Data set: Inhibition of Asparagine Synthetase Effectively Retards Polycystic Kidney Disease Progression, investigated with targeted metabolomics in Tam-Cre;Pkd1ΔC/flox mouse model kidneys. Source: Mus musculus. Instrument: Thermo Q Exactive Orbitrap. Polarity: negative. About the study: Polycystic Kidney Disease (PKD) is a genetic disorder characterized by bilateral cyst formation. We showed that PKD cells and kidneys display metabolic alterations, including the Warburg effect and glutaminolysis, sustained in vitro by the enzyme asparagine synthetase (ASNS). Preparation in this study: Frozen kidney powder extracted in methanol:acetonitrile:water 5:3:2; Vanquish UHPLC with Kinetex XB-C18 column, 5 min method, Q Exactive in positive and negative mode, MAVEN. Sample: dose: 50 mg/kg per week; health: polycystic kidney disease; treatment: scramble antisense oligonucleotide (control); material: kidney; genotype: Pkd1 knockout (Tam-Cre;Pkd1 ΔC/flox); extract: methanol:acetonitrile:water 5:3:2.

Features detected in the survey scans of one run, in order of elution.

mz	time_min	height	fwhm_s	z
868.607	3.15	8.8e4	3	1
393.313	3.15	7.2e4	2	-
787.511	3.15	6.7e4	6	-
866.464	3.15	6.2e4	9	-
328.232	3.15	6.0e4	10	-
103.040	3.15	5.8e4	7	-
417.322	3.16	1.6e5	2	-
393.278	3.16	1.1e5	2	-
638.563	3.16	7.3e4	2	-
831.595	3.16	7.0e4	3	-
389.335	3.16	6.4e4	5	-
107.923	3.16	6.3e4	9	-
843.595	3.16	6.3e4	12	-
267.233	3.16	5.7e4	5	-
389.331	3.17	1.2e5	15	-
417.205	3.17	1.4e5	2	-
341.270	3.17	7.3e4	2	-
83.058	3.18	3.7e5	4	-
617.482	3.18	2.0e5	22	-
136.863	3.18	1.5e5	2	-
637.560	3.18	1.5e5	2	-
441.250	3.18	1.4e5	2	-
83.169	3.18	1.3e5	2	-
450.297	3.18	7.2e4	19	-
687.578	3.18	6.4e4	7	-
611.329	3.18	6.1e4	4	-
159.939	3.18	5.9e5	8	-
847.443	3.18	1.3e5	8	-
536.406	3.18	9.8e4	8	-
223.028	3.18	7.3e4	6	-
133.992	3.18	6.3e4	3	-
366.217	3.19	9.8e4	2	-
126.936	3.19	7.3e4	21	-
460.283	3.19	8.9e4	8	-
297.244	3.19	5.7e4	10	-
199.098	3.20	6.9e4	1	-
99.926	3.20	2.7e5	4	-
166.994	3.20	2.2e5	34	-
355.285	3.20	1.1e5	2	-
342.173	3.20	1.0e5	1	-
721.503	3.21	6.6e5	8	-
83.025	3.21	5.5e5	1	-
83.169	3.21	1.4e5	5	-
367.270	3.21	1.1e5	5	-
331.140	3.21	6.7e4	5	-
741.527	3.21	5.6e4	14	-
136.863	3.22	1.4e5	3	-
431.356	3.22	9.4e4	2	-
365.237	3.22	8.1e4	2	-
80.975	3.22	6.2e4	4	-
575.453	3.22	5.9e4	2	-
539.326	3.22	7.1e4	9	-
806.498	3.22	5.7e4	4	-
599.544	3.23	4.1e5	3	1
78.919	3.24	5.7e5	6	-
99.926	3.24	2.4e5	4	-
433.333	3.24	1.1e5	3	-
99.020	3.24	6.0e4	6	-
342.173	3.24	7.2e4	3	-
669.298	3.24	6.5e4	3	-
875.494	3.24	5.7e4	3	1
848.446	3.25	7.5e4	7	-
194.906	3.25	6.1e4	3	-
136.863	3.25	1.5e5	2	-
452.278	3.25	1.1e5	8	-
430.216	3.26	8.1e4	2	-
840.576	3.26	5.7e4	13	-
97.328	3.26	1.1e5	6	-
342.247	3.26	1.1e5	12	-
333.280	3.26	6.5e4	2	-
393.278	3.27	5.0e5	2	1
403.306	3.27	1.6e5	2	-
126.965	3.28	6.3e5	4	-
78.919	3.28	5.2e5	6	-
612.385	3.29	5.8e4	3	-
135.971	3.30	5.7e4	16	-
459.351	3.30	8.4e4	3	-
353.200	3.30	6.2e4	9	-
599.544	3.31	5.2e5	2	1
132.868	3.31	5.1e5	9	-
431.356	3.31	1.1e5	3	-
743.641	3.31	6.2e4	2	-
137.892	3.32	2.4e5	4	-
365.237	3.32	1.4e5	2	-
575.453	3.32	8.3e4	2	-
159.939	3.33	6.9e5	4	-
99.926	3.33	2.8e5	15	-
569.329	3.33	1.6e5	23	-
552.273	3.33	1.3e5	4	-
654.461	3.33	1.2e5	2	-
367.270	3.33	1.2e5	5	-
85.949	3.33	1.0e5	4	-
740.522	3.33	9.9e4	9	-
547.422	3.33	9.7e4	3	-
355.285	3.33	7.8e4	3	-
760.512	3.33	6.7e4	2	-
803.564	3.33	6.3e4	1	-
313.078	3.33	6.2e4	17	-
130.957	3.33	5.7e4	12	-
237.098	3.33	1.1e5	18	-
